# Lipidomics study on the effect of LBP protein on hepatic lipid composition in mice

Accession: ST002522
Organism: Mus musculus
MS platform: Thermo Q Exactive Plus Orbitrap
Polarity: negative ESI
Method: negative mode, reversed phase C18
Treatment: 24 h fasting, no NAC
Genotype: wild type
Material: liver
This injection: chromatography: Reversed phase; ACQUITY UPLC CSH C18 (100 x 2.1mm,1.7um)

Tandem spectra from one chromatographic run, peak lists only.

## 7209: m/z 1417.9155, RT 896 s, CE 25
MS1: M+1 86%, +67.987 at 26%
(83.9157,0.08)|(152.9951,0.14)|(227.2025,0.12)|(253.2177,0.23)|(279.2331,0.67)|(827.4230,0.29)|(853.4271,0.15)|(1417.9164,1.00)

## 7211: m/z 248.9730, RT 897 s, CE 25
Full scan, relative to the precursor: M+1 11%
(112.9846,0.03)|(248.9728,1.00)

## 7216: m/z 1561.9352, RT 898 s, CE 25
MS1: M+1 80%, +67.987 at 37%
(98.2757,0.22)|(111.7730,0.16)|(144.5661,0.14)|(152.9949,0.19)|(187.3676,0.14)|(211.7693,0.15)|(279.2328,0.63)|(301.2166,0.79)|(419.2456,0.13)|(579.4808,0.16)|(664.7094,0.14)|(853.4429,0.38)|(1239.3040,0.19)|(1493.9606,1.00)

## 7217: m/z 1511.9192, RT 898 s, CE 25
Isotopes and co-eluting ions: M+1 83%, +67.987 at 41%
(98.2814,0.06)|(110.9482,0.05)|(123.6147,0.06)|(133.9441,0.05)|(142.8430,0.05)|(152.9953,0.12)|(169.6947,0.05)|(253.2177,0.15)|(279.2326,0.64)|(297.0381,0.05)|(301.2346,0.16)|(303.3804,0.05)|(379.7297,0.06)|(389.2114,0.07)|(415.2248,0.15)|(568.8893,0.06)|(827.4262,0.24)|(853.4424,0.29)|(1396.6104,0.07)|(1443.9263,1.00)

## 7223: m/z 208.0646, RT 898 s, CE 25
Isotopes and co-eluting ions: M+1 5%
(164.0712,0.02)|(164.1073,0.02)|(174.9137,0.01)|(176.8585,0.04)|(183.1081,0.01)|(208.0644,1.00)

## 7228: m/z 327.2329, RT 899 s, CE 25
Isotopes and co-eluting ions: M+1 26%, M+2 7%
(75.0077,0.24)|(229.1960,0.26)|(283.2428,0.65)|(327.2292,1.00)

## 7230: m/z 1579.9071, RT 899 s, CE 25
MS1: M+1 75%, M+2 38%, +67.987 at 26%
(80.6655,0.14)|(81.4203,0.14)|(147.0130,0.12)|(231.2200,0.17)|(272.4621,0.14)|(274.4368,0.16)|(279.2322,0.63)|(376.1815,0.13)|(784.8770,0.17)|(1443.9309,1.00)

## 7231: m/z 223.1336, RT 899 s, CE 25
(162.8927,0.32)|(179.0712,0.24)|(179.1070,0.50)|(181.1225,0.28)|(190.8874,0.15)|(223.1334,1.00)

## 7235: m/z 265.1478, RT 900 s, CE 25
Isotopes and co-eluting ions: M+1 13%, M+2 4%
(96.9591,0.06)|(265.1477,1.00)

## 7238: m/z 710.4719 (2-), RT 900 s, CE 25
(88.6966,0.05)|(109.1444,0.05)|(149.0951,0.05)|(152.9949,0.07)|(253.2178,0.33)|(279.2335,1.00)|(280.2382,0.07)|(301.2022,0.11)|(301.2421,0.10)|(415.2263,0.13)|(530.4139,0.05)|(549.4800,0.05)|(664.6611,0.12)|(1141.1147,0.05)

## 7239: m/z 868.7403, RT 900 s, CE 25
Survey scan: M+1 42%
(187.2022,0.13)|(236.1127,0.16)|(301.2106,0.40)|(303.2328,1.00)

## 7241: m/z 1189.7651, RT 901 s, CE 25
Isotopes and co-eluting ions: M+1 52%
(78.9579,0.31)|(152.9951,1.00)|(279.2307,0.27)|(284.0202,0.24)|(301.2066,0.32)|(317.1548,0.24)|(433.2350,0.28)|(542.9404,0.25)|(695.4487,0.23)|(697.4724,0.28)|(1151.7424,0.22)|(1189.7644,0.82)

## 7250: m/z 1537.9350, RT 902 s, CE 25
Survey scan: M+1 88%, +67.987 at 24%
(78.6750,0.06)|(129.0961,0.06)|(142.9162,0.07)|(152.9951,0.13)|(171.3049,0.06)|(279.2332,0.90)|(301.2015,0.12)|(301.2390,0.15)|(415.2265,0.24)|(691.2891,0.07)|(853.4373,0.44)|(907.5605,0.07)|(1001.3815,0.07)|(1469.9481,1.00)|(1517.4177,0.08)

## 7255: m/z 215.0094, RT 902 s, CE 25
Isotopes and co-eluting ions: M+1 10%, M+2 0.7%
(214.9608,0.01)|(214.9706,0.01)|(215.0094,1.00)|(215.0487,0.01)|(215.0584,0.01)|(215.1274,0.01)

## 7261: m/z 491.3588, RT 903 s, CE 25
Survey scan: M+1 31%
(256.8875,0.49)|(301.2069,1.00)|(301.2466,0.92)|(360.2229,0.50)|(382.3742,0.52)

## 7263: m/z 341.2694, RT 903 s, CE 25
(75.0076,1.00)|(76.0428,0.15)|(91.8636,0.18)|(239.0403,0.25)|(254.2453,0.18)|(281.0882,0.38)|(283.2635,0.47)|(297.2426,0.76)|(301.2327,0.92)

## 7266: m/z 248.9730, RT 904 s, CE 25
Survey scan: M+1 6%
(248.9106,0.01)|(248.9730,1.00)|(249.0339,0.01)|(249.1472,0.01)

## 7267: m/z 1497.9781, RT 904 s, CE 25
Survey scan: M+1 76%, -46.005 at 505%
(78.9579,0.21)|(99.0653,0.03)|(152.9951,0.43)|(168.0603,0.04)|(279.1982,0.05)|(279.2330,1.00)|(280.2363,0.13)|(301.2160,0.08)|(303.2325,0.07)|(305.2491,0.08)|(329.2488,0.08)|(415.1683,0.04)|(415.2253,0.33)|(416.2272,0.04)|(433.2375,0.13)|(497.5286,0.03)|(695.4677,0.12)|(719.4636,0.09)|(721.4827,0.06)|(745.4825,0.15)|(831.4576,0.04)|(1497.9729,0.29)

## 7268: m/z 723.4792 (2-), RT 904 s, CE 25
(152.9949,0.07)|(279.2328,1.00)|(280.2364,0.09)|(415.2256,0.17)|(416.2282,0.02)|(723.4772,0.03)|(1167.7280,0.02)

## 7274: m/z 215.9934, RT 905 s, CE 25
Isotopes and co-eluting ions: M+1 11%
(144.0083,0.02)|(215.9935,1.00)

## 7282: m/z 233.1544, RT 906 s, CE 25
(83.9242,0.02)|(97.0645,0.03)|(100.9247,0.07)|(113.0235,0.02)|(115.9195,0.02)|(116.9198,0.07)|(117.9277,0.02)|(144.9519,0.03)|(145.9228,0.03)|(159.0651,0.10)|(176.9414,0.06)|(187.9341,0.02)|(188.9426,0.13)|(219.9231,0.02)|(233.1544,1.00)

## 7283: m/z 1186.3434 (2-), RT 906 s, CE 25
(78.9578,0.05)|(84.6442,0.02)|(98.2753,0.02)|(133.7659,0.02)|(144.2662,0.02)|(152.9953,0.22)|(161.5336,0.03)|(182.4666,0.02)|(197.2366,0.03)|(202.9191,0.03)|(207.6207,0.02)|(228.3775,0.03)|(279.2331,1.00)|(280.2365,0.15)|(301.2336,0.03)|(415.2258,0.26)|(416.2284,0.05)|(433.2352,0.10)|(434.2400,0.05)|(464.0084,0.03)|(592.3735,0.03)|(723.4777,0.10)|(723.9784,0.11)|(724.4865,0.05)|(967.8337,0.03)|(1190.4043,0.03)|(2064.5881,0.03)

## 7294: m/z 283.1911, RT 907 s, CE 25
(94.9376,0.10)|(265.1807,0.28)|(283.1940,1.00)

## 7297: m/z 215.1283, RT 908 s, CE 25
(214.9600,0.01)|(215.0093,1.00)|(215.0482,0.01)|(215.0579,0.01)|(215.1271,0.01)

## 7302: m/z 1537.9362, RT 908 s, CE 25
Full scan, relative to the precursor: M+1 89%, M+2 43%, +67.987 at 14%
(78.9576,0.07)|(98.2698,0.07)|(102.6243,0.07)|(136.9195,0.07)|(152.9947,0.18)|(219.3795,0.08)|(266.2569,0.08)|(274.3677,0.09)|(279.2330,0.95)|(301.2163,0.30)|(415.2244,0.28)|(570.4102,0.08)|(798.8035,0.09)|(853.4448,0.38)|(986.0215,0.08)|(1469.9463,1.00)

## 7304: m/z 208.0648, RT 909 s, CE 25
(164.1064,0.04)|(168.0558,0.03)|(208.0644,1.00)

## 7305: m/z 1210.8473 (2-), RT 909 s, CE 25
(85.9112,0.03)|(106.3761,0.04)|(108.5737,0.04)|(110.9514,0.05)|(152.9950,0.15)|(171.5023,0.04)|(202.8155,0.03)|(279.2332,1.00)|(280.2358,0.18)|(301.2326,0.21)|(415.2250,0.24)|(416.2330,0.07)|(461.9037,0.04)|(592.3807,0.05)|(619.6929,0.04)|(723.4735,0.08)|(723.9764,0.10)|(724.4866,0.08)|(1658.9390,0.04)

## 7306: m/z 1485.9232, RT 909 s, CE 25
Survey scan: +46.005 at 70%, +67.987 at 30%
(152.9952,0.16)|(279.2325,1.00)|(280.2368,0.20)|(301.2220,0.44)|(415.2249,0.27)|(719.5331,0.14)

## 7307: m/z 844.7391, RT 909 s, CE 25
(197.0811,0.05)|(279.2327,1.00)|(297.2383,0.06)|(301.2316,0.26)|(351.7096,0.05)|(800.2109,0.07)

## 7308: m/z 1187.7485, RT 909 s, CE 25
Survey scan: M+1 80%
(78.9581,0.14)|(110.9468,0.07)|(115.9687,0.07)|(126.9419,0.05)|(152.9950,0.72)|(195.9487,0.06)|(231.2703,0.07)|(279.2327,1.00)|(280.2356,0.39)|(281.2469,0.14)|(299.0703,0.06)|(415.2249,0.25)|(433.2377,0.28)|(435.2502,0.11)|(695.4648,0.07)|(697.4775,0.11)|(866.8167,0.07)|(1187.7513,0.32)

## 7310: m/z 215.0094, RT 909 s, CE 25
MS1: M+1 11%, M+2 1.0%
(214.9609,0.01)|(215.0093,1.00)|(215.0481,0.01)|(215.0587,0.01)|(215.1276,0.01)

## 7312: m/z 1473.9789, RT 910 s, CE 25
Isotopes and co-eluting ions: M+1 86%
(78.9579,0.18)|(96.9687,0.03)|(152.9950,0.33)|(279.2328,1.00)|(280.2365,0.02)|(305.2484,0.23)|(415.2257,0.38)|(433.2361,0.14)|(441.2410,0.06)|(695.4662,0.22)|(721.4819,0.22)|(777.5108,0.02)|(831.4587,0.03)|(857.4753,0.03)|(1473.9794,0.24)

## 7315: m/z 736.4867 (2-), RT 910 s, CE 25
(89.2670,0.03)|(108.7361,0.03)|(152.9951,0.08)|(240.9984,0.03)|(279.2331,1.00)|(279.2666,0.06)|(280.2374,0.13)|(301.2110,0.10)|(301.2457,0.05)|(305.2483,0.38)|(415.2242,0.19)|(736.4891,0.06)|(797.8176,0.03)|(933.4607,0.04)

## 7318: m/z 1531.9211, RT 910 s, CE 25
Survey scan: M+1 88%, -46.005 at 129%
(93.0774,0.30)|(146.9082,0.33)|(195.7288,0.37)|(246.2126,0.35)|(301.2147,1.00)|(427.4540,0.36)|(436.9949,0.42)|(450.7851,0.38)|(462.2787,0.38)|(490.8936,0.33)|(493.1420,0.34)|(792.2153,0.39)|(1531.8998,0.80)

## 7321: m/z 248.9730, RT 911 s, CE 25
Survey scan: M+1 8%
(248.9114,0.01)|(248.9730,1.00)|(249.0339,0.01)

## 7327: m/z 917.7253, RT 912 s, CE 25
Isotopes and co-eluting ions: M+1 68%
(127.1015,0.11)|(129.1725,0.12)|(255.2323,0.88)|(279.2329,1.00)|(300.2287,0.11)|(301.2248,0.29)|(367.1983,0.13)

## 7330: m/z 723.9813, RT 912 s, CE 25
(152.9950,0.11)|(279.2329,1.00)|(280.2360,0.24)|(415.2262,0.12)|(416.2277,0.04)|(677.6623,0.08)

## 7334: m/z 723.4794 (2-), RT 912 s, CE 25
(152.9948,0.08)|(279.2330,1.00)|(280.2369,0.09)|(415.2260,0.18)|(416.2293,0.02)|(677.6656,0.11)|(723.4852,0.04)|(1167.7196,0.04)

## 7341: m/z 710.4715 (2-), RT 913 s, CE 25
(82.1022,0.16)|(109.8961,0.16)|(109.9041,0.18)|(142.9971,0.17)|(144.9162,0.18)|(190.0212,0.17)|(253.2169,0.23)|(279.2322,1.00)|(415.2260,0.34)|(545.6953,0.19)|(573.9254,0.21)|(664.6528,0.24)|(1071.5970,0.21)

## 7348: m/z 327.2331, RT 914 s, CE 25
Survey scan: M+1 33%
(75.0077,0.22)|(178.0211,0.15)|(210.2548,0.16)|(229.1959,0.16)|(242.7437,0.15)|(283.2430,0.59)|(301.2216,0.87)|(327.2297,1.00)

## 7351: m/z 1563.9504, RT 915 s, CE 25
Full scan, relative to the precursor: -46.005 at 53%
(87.6667,0.23)|(208.9036,0.26)|(231.4570,0.29)|(264.1428,0.25)|(279.2332,0.80)|(383.8452,0.24)|(1496.9553,1.00)

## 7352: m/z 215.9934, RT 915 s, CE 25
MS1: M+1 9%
(144.0078,0.02)|(215.9930,1.00)

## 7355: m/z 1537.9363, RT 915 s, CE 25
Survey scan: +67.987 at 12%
(78.6737,0.08)|(83.6016,0.05)|(87.6591,0.06)|(152.9954,0.09)|(279.2326,0.52)|(280.2373,0.19)|(301.2168,0.35)|(415.2253,0.12)|(853.4488,0.14)|(854.4375,0.20)|(890.5489,0.06)|(1470.9492,1.00)

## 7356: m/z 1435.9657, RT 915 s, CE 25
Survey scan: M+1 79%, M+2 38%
(78.9579,0.20)|(95.0223,0.03)|(99.9095,0.03)|(152.9951,0.42)|(199.1202,0.04)|(232.1092,0.03)|(265.2186,0.06)|(267.2324,0.29)|(279.2328,1.00)|(398.9166,0.03)|(403.2273,0.11)|(415.2251,0.37)|(433.2363,0.13)|(482.1293,0.03)|(683.4633,0.28)|(695.4702,0.23)|(819.4595,0.04)|(917.3527,0.03)|(1154.4470,0.04)|(1223.6144,0.03)|(1435.9668,0.34)

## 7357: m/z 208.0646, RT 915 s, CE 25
(79.9564,0.02)|(164.1077,0.04)|(176.8576,0.03)|(208.0643,1.00)

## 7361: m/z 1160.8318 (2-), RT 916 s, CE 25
(86.0628,0.05)|(110.9490,0.05)|(118.0354,0.04)|(132.4691,0.05)|(152.9957,0.14)|(183.5936,0.04)|(220.6166,0.06)|(230.1740,0.05)|(279.2329,1.00)|(280.2361,0.21)|(415.2262,0.23)|(416.2335,0.06)|(592.3624,0.07)|(723.4894,0.08)|(723.9887,0.11)|(2085.2791,0.05)

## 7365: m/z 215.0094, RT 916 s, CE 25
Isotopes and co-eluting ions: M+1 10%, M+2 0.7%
(214.9606,0.01)|(215.0093,1.00)|(215.0485,0.01)|(215.0581,0.01)|(215.1276,0.01)

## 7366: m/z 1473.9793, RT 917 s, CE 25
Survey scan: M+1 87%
(78.9578,0.18)|(96.9684,0.02)|(152.9949,0.31)|(279.2327,1.00)|(305.2483,0.22)|(415.2254,0.39)|(433.2360,0.14)|(441.2413,0.05)|(695.4664,0.24)|(721.4812,0.22)|(777.5065,0.02)|(831.4564,0.02)|(857.4785,0.03)|(1473.9786,0.25)

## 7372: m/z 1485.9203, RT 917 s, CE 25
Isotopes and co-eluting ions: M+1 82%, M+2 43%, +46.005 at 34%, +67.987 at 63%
(152.9955,0.15)|(227.0952,0.13)|(227.1167,0.21)|(245.7503,0.10)|(266.1998,0.10)|(279.2331,1.00)|(301.2187,0.18)|(407.6620,0.11)|(415.2264,0.30)|(1130.6299,0.13)|(1485.9178,0.54)

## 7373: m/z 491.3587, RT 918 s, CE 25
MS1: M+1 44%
(139.3018,0.29)|(155.4196,0.26)|(301.2154,1.00)|(311.7276,0.28)|(435.3570,0.29)

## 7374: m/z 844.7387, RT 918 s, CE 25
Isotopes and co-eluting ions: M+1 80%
(75.0455,0.32)|(78.0954,0.30)|(123.0340,0.32)|(206.1630,0.39)|(279.2326,1.00)|(301.2213,0.49)|(369.0576,0.39)
